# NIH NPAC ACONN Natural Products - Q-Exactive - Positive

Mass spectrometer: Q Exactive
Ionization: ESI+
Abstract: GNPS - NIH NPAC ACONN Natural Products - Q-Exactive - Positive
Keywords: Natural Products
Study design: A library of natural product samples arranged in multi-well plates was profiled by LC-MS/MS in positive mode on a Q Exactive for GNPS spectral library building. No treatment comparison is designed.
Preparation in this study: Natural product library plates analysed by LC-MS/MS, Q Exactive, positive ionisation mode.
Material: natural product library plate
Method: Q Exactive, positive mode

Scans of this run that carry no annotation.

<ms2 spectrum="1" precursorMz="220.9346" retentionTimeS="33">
<productMz>61.0111 90.9767 101.0032 159.0066 161.0023 205.9823</productMz>
<intensity>7 11 5 12 100 21</intensity>
</ms2>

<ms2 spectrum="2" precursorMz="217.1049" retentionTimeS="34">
<productMz>61.0111 79.0214 139.0003 157.0110 217.1047</productMz>
<intensity>9 3 5 67 100</intensity>
</ms2>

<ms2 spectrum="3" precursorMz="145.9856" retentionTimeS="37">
<productMz>61.0111 62.0189 62.9903 64.0146 72.0810 76.9984 78.0136 79.0214 81.0172 86.0037 97.9945 106.9999 114.9862 115.9839 116.0052 124.9902 125.0104 134.9197</productMz>
<intensity>6 38 7 6 7 4 13 25 4 10 6 61 6 9 100 7 4 8</intensity>
</ms2>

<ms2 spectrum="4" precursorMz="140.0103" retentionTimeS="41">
<productMz>61.0111 62.9903 63.9981 74.0967 79.0214 86.0037 88.0000 106.9999 107.9977 108.9956 110.9911 116.0052 117.0030 118.0016 118.9993 119.0241 131.9945 140.0103</productMz>
<intensity>28 13 59 76 100 10 10 7 20 9 7 17 38 12 11 10 7 25</intensity>
</ms2>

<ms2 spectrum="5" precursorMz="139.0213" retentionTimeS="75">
<productMz>61.0111 76.9984 86.0037 88.0001 97.9945 107.0000 108.9962 116.0053 118.0016 125.0106</productMz>
<intensity>8 4 13 6 5 46 5 100 11 7</intensity>
</ms2>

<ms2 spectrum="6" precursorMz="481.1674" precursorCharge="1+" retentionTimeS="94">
<productMz>62.9551 101.1198 155.0498 155.9959 173.0605 200.1605 211.0749 211.0944 217.0862 239.0697 257.0812 283.0967 285.1239 347.0963 481.1622</productMz>
<intensity>2 2 3 2 2 2 5 2 2 12 12 2 2 4 100</intensity>
</ms2>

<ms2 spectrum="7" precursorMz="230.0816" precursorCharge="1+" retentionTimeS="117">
<productMz>70.0067 230.0810</productMz>
<intensity>8 100</intensity>
</ms2>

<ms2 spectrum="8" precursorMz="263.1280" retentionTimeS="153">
<productMz>123.0804 143.0856 157.1012 158.1047 171.1169 185.0962 186.0996 199.1120 200.1153 203.1066 204.1097 217.1224 227.1065 228.1101 245.1165 245.1378 246.1207 263.1260</productMz>
<intensity>13 19 38 9 10 46 17 32 12 55 17 10 10 10 100 15 12 52</intensity>
</ms2>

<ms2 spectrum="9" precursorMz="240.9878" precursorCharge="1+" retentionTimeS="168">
<productMz>84.9598 102.9702 120.9808 162.9737 180.9842 198.9946 203.9992</productMz>
<intensity>69 11 4 40 100 8 5</intensity>
</ms2>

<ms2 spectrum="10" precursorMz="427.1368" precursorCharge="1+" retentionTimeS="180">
<productMz>175.9729 230.0553 427.1357</productMz>
<intensity>7 38 100</intensity>
</ms2>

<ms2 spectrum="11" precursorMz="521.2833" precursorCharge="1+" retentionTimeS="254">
<productMz>53.1364 54.5269 55.1706 58.5917 68.7244 86.5011 107.5491 150.5858 152.7513 177.6230 210.1101 277.5589 460.2660 521.2822</productMz>
<intensity>4 5 5 5 5 6 6 6 6 6 100 7 13 17</intensity>
</ms2>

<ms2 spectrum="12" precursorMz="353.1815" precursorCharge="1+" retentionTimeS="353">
<productMz>57.9421 83.0489 109.8658 136.0517 150.0676 151.0753 161.0598 165.0910 215.1080 230.8303 252.0999 307.1354 311.1290 321.1491 322.1570 338.1528 353.1820</productMz>
<intensity>2 3 2 9 3 57 42 9 19 3 5 5 17 4 8 6 100</intensity>
</ms2>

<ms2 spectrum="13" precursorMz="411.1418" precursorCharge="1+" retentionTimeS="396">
<productMz>164.0833 179.1068 221.1172 243.0985</productMz>
<intensity>88 100 24 20</intensity>
</ms2>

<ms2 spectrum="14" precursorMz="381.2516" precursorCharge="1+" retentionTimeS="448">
<productMz>114.9291 142.0270 142.9640 163.0325 240.2326 278.1886 323.2463 381.2519</productMz>
<intensity>3 18 4 4 22 6 25 100</intensity>
</ms2>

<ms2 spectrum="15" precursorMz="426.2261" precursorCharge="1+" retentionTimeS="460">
<productMz>161.0454 178.0475 193.0710 229.1073 342.2237 394.2013 426.2256</productMz>
<intensity>3 67 7 4 3 13 100</intensity>
</ms2>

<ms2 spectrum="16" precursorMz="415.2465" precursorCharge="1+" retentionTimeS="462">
<productMz>120.0543 121.0261 122.0338 147.0411 162.0653 163.0729 184.1751 213.2644 219.0989 220.0869 220.1072 255.7642 303.2933 317.1726 415.2463</productMz>
<intensity>4 7 7 5 12 5 3 4 16 4 12 3 4 30 100</intensity>
</ms2>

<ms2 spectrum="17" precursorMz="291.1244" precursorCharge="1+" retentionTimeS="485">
<productMz>56.9648 115.0069 133.0175 201.0434 209.0478 221.0845 223.0631 227.0583 233.0847 239.0957 248.0712 251.0957 257.1065 265.1472 266.0837 269.1058 283.1589 291.1269</productMz>
<intensity>51 11 15 11 6 4 3 4 4 43 6 30 19 8 9 10 7 100</intensity>
</ms2>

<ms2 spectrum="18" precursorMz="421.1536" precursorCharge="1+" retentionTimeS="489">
<productMz>139.0067 157.0173 201.0061 206.9961 225.0073 243.0179 248.0241 253.0020 375.1490</productMz>
<intensity>8 6 8 7 85 100 5 4 27</intensity>
</ms2>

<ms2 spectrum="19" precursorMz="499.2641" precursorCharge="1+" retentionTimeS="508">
<productMz>62.9822 102.9765 118.9715 119.9795 120.9873 143.0444 303.1941 401.2677 499.2639</productMz>
<intensity>22 6 8 6 100 42 5 13 46</intensity>
</ms2>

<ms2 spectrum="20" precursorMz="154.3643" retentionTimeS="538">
<productMz>71.9296 72.9374 90.9478 108.9580 109.9588 111.0442 112.0475 113.9637 130.9666 131.9745 148.9759</productMz>
<intensity>5 42 24 7 4 13 20 100 7 39 6</intensity>
</ms2>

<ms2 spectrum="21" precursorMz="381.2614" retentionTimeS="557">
<productMz>122.0395 165.0909 171.0629 173.0784 279.1197 349.1623 363.0335 368.2500 381.2614</productMz>
<intensity>2 2 43 6 2 24 2 2 100</intensity>
</ms2>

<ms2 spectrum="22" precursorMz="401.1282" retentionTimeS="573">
<productMz>95.0471 133.0630 188.1169 191.1043 205.1201 206.1276 214.1269 251.0231 265.0377 269.0332 283.0490 295.0488 301.0606 303.1931 309.0664 375.1482 393.1586 401.1263</productMz>
<intensity>5 7 5 19 22 14 5 5 8 17 41 15 5 100 8 22 7 26</intensity>
</ms2>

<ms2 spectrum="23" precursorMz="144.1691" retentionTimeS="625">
<productMz>56.9653 84.9599 102.9703 116.9721 120.9810 134.0124</productMz>
<intensity>5 100 26 5 14 6</intensity>
</ms2>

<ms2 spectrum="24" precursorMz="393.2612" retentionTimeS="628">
<productMz>260.1225 351.1205 352.1240 370.1345 393.2613</productMz>
<intensity>3 12 85 4 100</intensity>
</ms2>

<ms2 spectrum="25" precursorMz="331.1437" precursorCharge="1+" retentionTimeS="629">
<productMz>83.0494 84.0527 214.0623 216.0685 229.0863 230.0896 231.0921 247.0966 248.1004 249.1022 331.1451</productMz>
<intensity>13 6 4 4 64 50 100 10 8 16 65</intensity>
</ms2>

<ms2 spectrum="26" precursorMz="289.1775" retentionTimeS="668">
<productMz>90.9768 220.9347 233.0935 289.1779</productMz>
<intensity>71 15 3 100</intensity>
</ms2>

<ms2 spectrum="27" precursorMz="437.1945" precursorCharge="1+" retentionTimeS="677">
<productMz>152.0104 167.0340 245.1161 301.1783 437.1928</productMz>
<intensity>15 100 5 8 28</intensity>
</ms2>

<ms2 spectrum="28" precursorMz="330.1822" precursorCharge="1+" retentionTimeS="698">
<productMz>171.0805 173.0959 175.0382 199.0734 203.0336 219.0659 227.0702 229.0856 230.0899 231.1019 242.0940 246.1210 259.0964 274.1157 287.1646 312.2321 315.1596 330.1795</productMz>
<intensity>14 7 9 7 17 11 7 8 11 15 52 12 100 25 5 40 64 29</intensity>
</ms2>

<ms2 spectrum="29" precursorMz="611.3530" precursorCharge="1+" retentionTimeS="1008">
<productMz>80.9481 155.1750 182.8598 268.1449 357.1645 367.1525 369.1677 385.1624</productMz>
<intensity>17 4 4 5 6 13 7 100</intensity>
</ms2>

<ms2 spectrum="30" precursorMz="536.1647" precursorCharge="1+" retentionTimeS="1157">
<productMz>73.9134 91.0575 149.0444 167.0557 225.0437 239.0960 281.0500 299.0615 415.0356</productMz>
<intensity>6 19 18 31 6 9 15 100 13</intensity>
</ms2>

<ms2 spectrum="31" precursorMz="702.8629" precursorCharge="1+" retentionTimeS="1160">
<productMz>90.9767 158.9642 226.9515 294.9390 362.9259</productMz>
<intensity>36 44 100 7 14</intensity>
</ms2>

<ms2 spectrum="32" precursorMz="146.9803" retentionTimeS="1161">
<productMz>64.9276 97.0076 105.9537 122.0192 123.9644 124.0149 142.0255 146.9803</productMz>
<intensity>18 5 8 4 82 100 14 4</intensity>
</ms2>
